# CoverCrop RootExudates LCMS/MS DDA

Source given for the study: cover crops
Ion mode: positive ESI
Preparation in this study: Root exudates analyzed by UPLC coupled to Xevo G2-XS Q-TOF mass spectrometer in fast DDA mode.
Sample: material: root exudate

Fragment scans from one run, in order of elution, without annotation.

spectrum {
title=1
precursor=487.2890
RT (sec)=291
Product m/z  norm. int.
81.069  51
89.060  534
99.077  92
113.028  93
123.045  61
133.087  1000
133.095  185
149.034  57
151.100  54
154.128  52
167.115  52
177.112  72
221.143  58
273.093  60
273.110  63
275.199  74
285.170  52
303.701  52
325.009  71
373.157  59
384.273  54
389.073  54
398.157  59
412.148  53
443.227  51
469.177  58
470.260  86
470.279  105
}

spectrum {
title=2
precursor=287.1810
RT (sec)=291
Product m/z  norm. int.
106.031  20
108.047  35
123.054  117
123.061  106
124.056  20
175.112  22
205.135  1000
206.137  72
}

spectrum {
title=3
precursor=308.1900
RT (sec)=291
Product m/z  norm. int.
93.066  384
93.072  409
95.089  251
100.113  251
107.085  1000
107.093  386
108.054  251
111.047  410
112.112  700
117.072  261
133.101  569
135.120  272
137.094  360
147.118  428
149.023  284
157.106  298
159.110  287
163.109  277
163.122  292
175.004  308
180.141  705
198.147  238
207.078  261
210.145  324
210.154  525
213.202  256
235.077  282
262.167  433
}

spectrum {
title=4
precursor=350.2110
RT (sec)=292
Product m/z  norm. int.
83.050  459
99.048  304
100.112  527
112.111  412
114.091  811
114.102  500
123.085  1000
131.122  304
155.139  925
187.102  371
189.062  527
200.095  324
216.080  311
223.141  601
230.092  318
237.114  514
252.091  473
258.158  358
261.179  331
269.199  635
291.128  378
292.194  453
304.230  311
315.084  351
332.203  309
332.224  326
333.152  611
333.210  339
}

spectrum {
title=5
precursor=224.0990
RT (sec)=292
Product m/z  norm. int.
55.058  26
83.086  24
83.091  29
93.080  40
96.045  1000
96.938  53
97.052  45
97.969  59
121.022  22
124.035  182
124.042  478
125.047  23
137.966  38
141.069  54
141.074  22
141.932  23
142.053  33
151.056  26
155.098  34
178.123  143
181.087  23
183.102  38
204.014  43
206.056  38
206.125  62
208.114  133
209.104  34
209.123  70
}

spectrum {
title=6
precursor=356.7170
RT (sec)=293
Product m/z  norm. int.
96.083  187
100.116  94
105.073  83
111.051  104
114.092  936
115.080  87
148.122  376
152.111  76
163.037  166
196.170  246
197.170  79
207.067  111
207.112  97
209.165  133
210.148  273
212.205  79
213.197  90
227.176  79
228.155  129
229.099  80
230.054  99
239.106  99
254.215  1000
255.132  80
275.137  184
276.125  96
276.162  93
340.121  104
}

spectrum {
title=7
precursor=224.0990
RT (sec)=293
Product m/z  norm. int.
55.055  64
78.034  28
83.083  34
96.045  1000
96.937  34
97.027  31
97.044  38
97.966  54
97.974  134
105.073  38
115.060  30
124.041  464
124.898  76
131.093  27
133.069  33
137.088  49
137.962  32
139.091  36
141.062  54
178.123  112
179.124  38
180.082  28
197.066  38
206.121  89
207.071  32
208.108  49
208.121  95
209.121  60
}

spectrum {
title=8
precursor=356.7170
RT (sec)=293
Product m/z  norm. int.
100.112  138
111.047  98
112.115  134
114.092  1000
114.101  290
126.093  86
137.062  86
148.122  369
149.019  166
149.029  176
155.126  96
155.134  150
166.128  163
182.151  149
182.167  93
193.059  173
196.168  96
199.106  130
200.078  91
207.068  144
207.146  88
210.148  346
224.033  88
227.087  182
228.165  206
234.103  96
254.210  377
275.111  130
}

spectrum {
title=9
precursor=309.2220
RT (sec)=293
Product m/z  norm. int.
83.086  59
99.045  78
100.110  78
100.118  77
105.071  23
111.044  168
112.113  1000
113.117  59
175.001  31
193.024  33
210.092  31
210.106  21
210.149  65
228.103  521
}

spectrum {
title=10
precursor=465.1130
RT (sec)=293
Product m/z  norm. int.
127.076  46
132.066  56
149.024  380
165.015  61
167.091  45
179.033  82
179.042  143
185.177  73
193.046  191
193.056  215
194.058  46
207.066  476
215.050  58
241.065  83
247.055  72
251.092  1000
251.105  272
252.096  166
252.114  57
259.088  46
265.110  243
273.073  62
291.087  193
350.221  44
361.083  155
361.097  154
375.139  44
447.229  56
}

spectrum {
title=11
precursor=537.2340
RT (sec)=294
Product m/z  norm. int.
131.123  354
147.110  545
149.026  404
189.059  436
207.068  1000
228.109  279
229.041  286
230.049  334
238.112  395
265.107  553
285.121  334
301.107  538
306.136  361
340.405  266
347.123  273
363.069  566
389.183  974
390.185  388
408.296  314
421.115  324
421.130  262
464.835  273
469.213  368
479.255  559
496.120  314
513.824  402
519.249  422
520.275  307
}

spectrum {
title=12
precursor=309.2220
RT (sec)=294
Product m/z  norm. int.
83.087  60
99.043  50
99.050  26
100.114  169
111.045  189
112.113  1000
113.115  52
169.099  46
182.091  26
182.102  27
210.092  57
210.151  66
228.103  815
}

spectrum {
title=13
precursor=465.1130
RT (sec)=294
Product m/z  norm. int.
83.089  38
112.110  32
127.042  39
149.025  439
157.052  52
165.021  29
179.029  90
189.048  48
193.051  478
207.066  130
207.078  61
208.067  32
209.093  32
215.054  69
247.055  37
251.092  1000
252.095  156
265.108  244
291.084  177
349.125  71
361.069  44
361.088  141
361.107  32
376.119  43
377.060  37
407.101  64
408.096  34
448.207  46
}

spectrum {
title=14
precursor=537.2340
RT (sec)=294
Product m/z  norm. int.
112.104  281
137.069  312
149.021  344
171.116  422
173.027  765
197.100  289
207.055  371
207.064  814
207.074  803
208.081  438
211.159  531
229.053  617
269.183  398
279.107  344
306.124  305
322.111  359
330.146  422
336.108  297
363.074  1000
375.265  656
389.178  679
421.110  679
449.107  312
456.126  320
479.262  382
519.228  524
519.369  625
520.261  555
}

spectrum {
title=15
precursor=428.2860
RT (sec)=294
Product m/z  norm. int.
112.119  40
114.092  1000
115.096  79
136.057  35
166.121  135
209.167  44
210.150  170
227.179  75
228.162  63
245.192  36
265.227  37
265.242  39
266.215  143
266.224  57
279.212  90
283.243  23
297.227  24
410.297  33
}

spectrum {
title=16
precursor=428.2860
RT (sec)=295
Product m/z  norm. int.
100.111  39
100.117  107
112.113  44
114.092  1000
115.098  69
131.118  32
139.124  26
166.124  168
182.154  41
184.142  26
207.074  31
210.151  357
227.176  120
228.159  132
245.185  32
265.228  38
266.212  282
266.230  44
267.217  57
279.208  54
280.210  26
283.239  79
300.260  33
346.117  25
392.291  37
393.283  50
410.302  54
428.290  52
}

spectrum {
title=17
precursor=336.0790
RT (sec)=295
Product m/z  norm. int.
108.049  79
109.110  46
121.025  119
121.036  53
125.985  31
134.106  34
141.074  31
149.025  1000
150.027  90
190.053  34
191.074  48
191.999  41
197.110  31
203.111  34
207.065  47
226.093  30
235.983  34
236.059  38
236.087  41
255.079  115
255.192  46
260.055  105
262.032  33
279.085  50
295.218  54
318.091  51
318.105  52
319.199  32
}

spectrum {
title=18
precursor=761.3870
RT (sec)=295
Product m/z  norm. int.
603.815  6
720.280  6
761.393  1000
}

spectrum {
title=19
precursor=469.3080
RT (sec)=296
Product m/z  norm. int.
112.112  237
114.090  1000
127.076  146
149.025  629
155.129  222
207.066  946
210.141  156
213.194  159
228.159  189
229.088  212
255.075  178
268.218  316
301.075  136
304.169  252
322.175  159
322.251  191
324.743  147
325.256  159
340.254  165
341.239  233
344.204  143
347.088  182
371.094  136
408.182  136
421.369  193
439.356  134
451.202  133
453.347  214
}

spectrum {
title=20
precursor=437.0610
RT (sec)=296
Product m/z  norm. int.
108.092  333
112.110  207
112.116  214
144.083  183
145.107  192
147.100  559
149.024  737
157.058  258
160.054  451
171.125  239
192.114  319
205.060  221
207.066  1000
229.190  197
237.096  216
245.044  525
248.067  286
250.971  286
265.105  722
265.116  302
266.115  211
292.153  221
308.142  211
324.156  197
337.208  282
337.227  202
376.211  235
420.210  371
}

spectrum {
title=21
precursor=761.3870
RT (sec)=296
Product m/z  norm. int.
187.108  5
552.220  6
557.874  7
644.783  6
704.189  7
747.297  7
751.890  5
761.396  1000
}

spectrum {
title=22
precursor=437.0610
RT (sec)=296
Product m/z  norm. int.
82.064  131
86.981  169
112.113  475
127.049  128
147.017  166
149.024  303
151.076  131
183.111  140
205.047  214
207.071  1000
208.086  193
210.073  214
245.044  715
261.158  134
265.102  573
265.120  128
268.992  235
275.115  148
280.148  199
293.230  208
321.150  140
356.156  151
359.104  261
359.186  160
402.235  288
419.241  181
419.270  365
420.254  154
}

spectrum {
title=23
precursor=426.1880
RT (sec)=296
Product m/z  norm. int.
105.078  417
112.109  642
114.094  783
115.101  425
120.044  517
120.082  1000
121.061  475
125.099  350
142.130  642
149.033  375
154.085  458
158.120  333
172.141  375
181.132  608
184.077  717
189.141  509
207.068  667
217.114  834
222.089  342
222.181  350
226.089  375
235.139  400
258.098  342
311.131  367
364.159  342
383.264  350
386.209  550
408.295  687
}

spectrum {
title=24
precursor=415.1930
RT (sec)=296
Product m/z  norm. int.
100.116  26
111.048  35
122.093  28
127.075  24
149.021  347
149.028  285
157.048  75
175.046  33
207.066  1000
225.072  36
233.077  32
237.099  37
265.101  48
265.116  98
277.103  37
288.123  26
303.231  30
316.158  35
329.075  28
333.151  52
342.165  25
380.232  25
391.196  25
393.216  23
397.186  28
397.233  37
398.258  29
415.197  71
}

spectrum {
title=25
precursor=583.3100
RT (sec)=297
Product m/z  norm. int.
121.076  822
130.057  357
139.064  345
162.091  452
175.046  429
186.116  357
207.068  464
217.067  357
243.097  643
329.166  464
332.207  464
341.209  607
351.821  345
410.145  393
426.096  345
430.785  464
435.194  524
436.204  476
451.713  369
501.192  548
527.167  786
537.336  345
548.272  452
548.313  441
564.289  1000
565.187  476
565.335  381
566.329  917
}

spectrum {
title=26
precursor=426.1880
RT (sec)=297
Product m/z  norm. int.
84.082  414
93.075  586
99.013  563
104.110  437
112.114  931
114.091  712
121.097  540
146.088  517
149.024  483
155.082  517
157.047  425
189.111  471
207.071  678
231.145  716
277.195  448
304.206  425
304.317  448
306.253  817
307.143  471
312.711  897
344.054  483
344.132  920
344.152  448
368.284  448
391.201  552
391.254  483
408.301  471
409.184  1000
}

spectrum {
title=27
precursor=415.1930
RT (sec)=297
Product m/z  norm. int.
99.009  90
133.091  40
149.023  485
157.052  134
157.085  22
163.117  23
207.066  1000
219.109  35
235.082  21
265.108  131
294.142  25
333.146  27
415.193  44
}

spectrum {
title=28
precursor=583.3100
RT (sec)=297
Product m/z  norm. int.
127.046  1000
149.031  987
207.065  893
225.171  533
230.166  720
241.136  493
265.107  694
273.065  480
303.089  453
323.264  600
337.191  600
385.705  480
386.253  827
400.223  533
406.078  467
434.697  493
442.232  453
453.294  493
458.249  453
484.114  573
489.129  467
529.707  614
543.080  707
548.258  493
565.227  507
566.297  840
566.337  667
566.355  733
}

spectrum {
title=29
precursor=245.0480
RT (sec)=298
Product m/z  norm. int.
74.017  326
93.071  326
95.068  357
96.082  190
105.029  205
118.074  243
128.062  342
134.039  342
147.060  304
154.003  607
156.082  205
157.067  410
159.046  326
159.113  205
161.087  293
163.118  344
163.128  1000
164.128  213
167.073  304
172.075  258
175.116  205
176.074  205
179.095  220
190.064  205
204.096  213
219.087  235
228.123  289
230.102  220
}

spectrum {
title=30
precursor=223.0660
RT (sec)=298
Product m/z  norm. int.
60.013  175
79.054  278
91.055  1000
97.969  220
105.074  206
111.041  298
111.047  361
111.053  358
115.054  909
117.072  926
119.082  133
123.042  136
136.087  327
137.090  142
139.082  147
142.051  156
145.064  834
146.075  278
147.010  926
163.084  131
165.075  267
178.142  195
179.054  230
181.091  193
195.107  164
195.115  184
208.118  167
209.129  246
}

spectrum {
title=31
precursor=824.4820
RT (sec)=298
Product m/z  norm. int.
89.060  255
129.055  109
130.054  71
133.088  648
134.094  85
149.029  71
155.072  64
173.082  124
177.118  96
202.111  87
207.063  66
219.060  75
243.125  75
247.137  82
287.152  142
349.181  64
353.225  66
421.113  155
453.063  72
509.713  91
511.373  143
525.284  80
536.213  63
673.742  74
675.393  71
763.429  62
807.461  1000
808.465  231
}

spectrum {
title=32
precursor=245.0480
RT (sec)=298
Product m/z  norm. int.
60.082  234
74.061  339
107.085  202
111.081  194
120.081  194
127.067  372
129.073  817
132.085  428
135.055  291
141.010  380
141.070  243
148.091  251
149.024  210
153.069  315
159.109  283
163.044  210
163.084  202
163.123  1000
164.124  315
181.013  210
185.144  234
205.140  243
215.126  218
218.182  218
218.196  226
227.083  412
228.237  210
231.111  348
}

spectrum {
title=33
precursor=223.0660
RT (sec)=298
Product m/z  norm. int.
79.055  91
91.049  131
91.056  281
92.055  82
93.071  82
97.971  341
103.016  74
105.078  90
111.044  1000
111.085  116
115.048  93
115.056  365
116.062  96
117.071  243
119.083  94
121.032  70
121.072  129
128.064  79
135.076  92
136.097  91
139.074  121
145.065  561
147.008  238
152.063  77
173.062  94
174.133  82
182.098  93
208.108  161
}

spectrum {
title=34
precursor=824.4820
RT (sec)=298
Product m/z  norm. int.
89.060  127
113.062  93
133.087  258
177.112  148
217.102  126
283.173  100
285.185  88
287.159  136
393.218  127
407.423  112
421.105  164
427.266  88
437.247  146
439.254  93
527.220  112
569.312  131
601.186  151
634.943  100
702.419  182
707.197  122
725.263  88
737.270  108
780.770  141
807.458  650
807.489  265
808.463  325
818.624  98
824.484  1000
}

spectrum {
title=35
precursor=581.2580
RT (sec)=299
Product m/z  norm. int.
86.095  118
112.116  138
134.104  144
149.025  165
157.060  182
162.133  121
163.046  129
207.064  176
224.074  144
265.113  121
303.085  191
304.091  138
321.153  118
404.294  147
421.164  182
426.131  118
433.196  251
433.214  1000
465.221  156
510.790  121
516.868  132
523.277  300
535.724  215
542.799  215
559.748  156
564.231  182
565.260  156
573.427  132
}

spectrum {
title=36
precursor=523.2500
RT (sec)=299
Product m/z  norm. int.
89.060  541
112.118  656
137.061  587
149.022  823
149.031  862
157.067  452
164.105  481
177.067  375
195.116  385
207.060  1000
209.171  491
210.153  433
219.097  472
231.074  549
249.088  375
255.112  472
297.117  623
305.168  491
367.140  433
380.210  395
383.246  582
403.222  934
404.701  414
442.143  395
446.227  712
450.856  510
482.302  549
505.264  953
}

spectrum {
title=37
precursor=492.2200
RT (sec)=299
Product m/z  norm. int.
89.060  494
131.074  79
133.086  1000
149.015  100
149.025  368
177.112  194
191.984  68
193.051  375
201.104  106
207.070  154
220.956  188
237.089  85
255.070  82
265.775  105
268.078  65
277.986  429
278.007  108
278.997  174
291.973  72
292.980  67
301.094  64
320.119  77
324.196  77
369.148  100
434.128  63
474.270  69
474.285  84
492.225  222
}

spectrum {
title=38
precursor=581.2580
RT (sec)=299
Product m/z  norm. int.
70.030  250
112.115  311
182.168  217
223.142  317
244.205  261
261.039  228
291.119  234
303.082  395
335.092  239
337.105  990
367.091  289
385.208  217
388.221  228
431.672  289
433.194  1000
433.216  844
434.216  556
436.241  372
490.202  222
510.393  280
518.409  273
522.235  273
523.261  278
523.287  250
525.892  228
536.295  222
563.119  222
563.224  345
}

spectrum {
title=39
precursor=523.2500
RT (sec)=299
Product m/z  norm. int.
89.058  282
89.065  792
100.085  322
111.048  369
112.094  322
112.115  255
114.099  537
133.087  1000
137.062  524
149.023  813
155.072  410
177.121  295
179.124  346
201.058  302
207.061  833
252.172  316
338.106  282
346.163  470
351.195  329
420.183  282
421.114  336
423.130  321
473.138  309
482.292  396
501.798  309
505.210  584
506.269  275
506.323  289
}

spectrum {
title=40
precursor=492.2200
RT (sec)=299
Product m/z  norm. int.
89.060  641
90.064  75
133.086  1000
149.021  311
149.029  234
177.112  152
193.045  204
193.057  317
194.057  54
204.993  79
207.068  232
235.009  54
237.081  124
263.971  83
277.054  64
278.134  59
278.992  87
279.003  182
316.122  75
318.171  82
319.067  91
325.132  72
332.234  57
337.053  94
367.143  63
449.256  54
475.090  54
492.214  121
}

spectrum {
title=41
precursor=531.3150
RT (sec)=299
Product m/z  norm. int.
87.043  77
87.050  47
89.057  235
89.063  329
90.061  44
99.046  69
99.082  56
133.087  1000
134.083  51
134.091  50
143.109  188
143.117  82
177.112  53
178.119  44
184.067  46
195.128  119
207.065  45
207.078  147
239.149  101
245.057  56
265.107  57
275.111  66
283.176  51
420.039  62
432.194  43
446.114  47
523.720  48
528.782  48
}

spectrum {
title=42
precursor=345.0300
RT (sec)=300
Product m/z  norm. int.
99.006  84
109.107  65
117.073  123
142.064  70
147.045  68
148.037  68
149.025  1000
150.025  65
165.041  68
171.013  113
176.044  103
179.039  116
180.103  108
181.070  85
203.073  63
203.122  114
207.063  180
207.083  177
208.079  78
221.991  111
229.066  102
229.106  77
245.110  100
262.881  65
263.090  89
263.135  256
264.095  77
269.052  89
}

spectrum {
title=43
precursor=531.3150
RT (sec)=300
Product m/z  norm. int.
81.072  55
81.076  39
89.060  322
89.065  95
99.079  97
131.073  46
133.086  1000
134.088  50
134.095  38
143.109  66
177.114  123
177.122  51
207.066  60
207.075  72
219.161  44
265.100  41
291.193  39
305.100  41
319.226  41
385.146  49
410.265  40
434.235  41
477.258  44
513.177  39
513.338  41
514.198  39
514.281  49
516.212  44
}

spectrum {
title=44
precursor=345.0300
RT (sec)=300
Product m/z  norm. int.
81.073  74
91.055  72
99.008  176
120.057  80
121.065  114
135.121  102
147.044  86
149.024  1000
157.044  95
171.002  74
171.010  115
175.042  269
176.043  113
179.036  132
181.054  156
187.085  99
207.066  304
209.064  87
215.121  81
229.046  158
234.124  92
246.141  99
263.144  265
263.173  73
264.102  187
264.118  77
304.110  101
305.094  175
}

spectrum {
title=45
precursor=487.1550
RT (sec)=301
Product m/z  norm. int.
103.047  29
112.112  35
114.091  43
131.058  40
149.023  43
157.043  33
157.054  39
207.066  50
215.090  65
247.101  31
255.087  63
261.135  28
265.104  30
265.114  43
273.096  1000
274.094  61
274.108  49
293.697  35
342.167  31
406.146  34
416.255  56
416.267  107
416.764  29
426.246  28
429.141  109
429.211  41
469.249  53
470.329  43
}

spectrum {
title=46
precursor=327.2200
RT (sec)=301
Product m/z  norm. int.
67.060  211
83.116  130
95.081  170
100.115  285
114.092  1000
115.093  322
121.067  124
121.098  130
121.117  135
125.100  154
134.111  149
151.055  157
151.086  127
155.131  495
170.042  146
196.174  219
204.189  170
204.981  227
209.163  124
213.196  141
226.058  127
246.153  489
252.121  251
267.063  124
282.153  143
291.188  168
294.241  168
310.183  131
}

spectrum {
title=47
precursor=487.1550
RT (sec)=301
Product m/z  norm. int.
112.112  24
114.091  24
149.028  66
195.113  23
207.066  27
210.159  22
215.092  52
216.147  22
237.080  33
273.096  1000
274.102  99
326.072  28
366.234  42
416.255  36
429.135  45
429.203  39
452.167  22
469.228  23
469.255  30
}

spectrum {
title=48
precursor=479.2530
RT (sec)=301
Product m/z  norm. int.
118.072  136
149.024  501
187.852  150
207.070  1000
208.073  238
208.126  144
210.149  424
247.107  169
265.107  696
291.102  158
294.131  144
305.094  578
305.110  276
315.121  241
358.738  241
363.134  172
363.290  180
368.237  175
394.104  186
397.252  169
408.281  271
421.107  172
421.126  161
430.304  208
434.129  216
451.227  136
461.337  177
471.817  152
}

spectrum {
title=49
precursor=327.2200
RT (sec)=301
Product m/z  norm. int.
71.091  105
100.114  267
114.086  185
114.094  1000
114.100  501
120.050  136
121.102  107
142.128  114
155.123  238
155.129  636
166.129  338
167.058  93
183.059  117
185.117  119
196.131  143
196.173  167
204.980  222
213.194  246
217.116  114
224.074  106
224.124  157
245.128  248
246.112  172
246.138  151
252.200  95
255.968  98
281.091  160
299.194  117
}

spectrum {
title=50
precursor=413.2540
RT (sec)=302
Product m/z  norm. int.
100.114  131
114.090  1000
114.097  311
149.023  123
167.039  101
185.103  131
196.165  175
207.062  123
210.154  294
212.179  143
220.185  314
227.120  197
227.178  200
229.076  140
231.191  103
251.105  193
251.219  205
268.211  274
268.712  183
269.215  111
295.934  109
322.257  101
323.233  143
324.228  105
326.283  153
328.292  101
376.231  107
413.252  317
}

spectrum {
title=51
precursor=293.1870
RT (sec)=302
Product m/z  norm. int.
83.080  45
83.088  56
85.033  46
91.055  88
105.068  96
105.077  64
113.075  48
123.078  42
123.086  60
129.065  99
145.060  47
159.114  43
163.075  43
165.137  132
165.152  50
193.135  988
194.140  111
203.150  69
211.146  1000
212.105  50
212.121  68
212.148  139
215.029  43
235.134  41
247.070  47
247.108  50
275.209  43
276.233  42
}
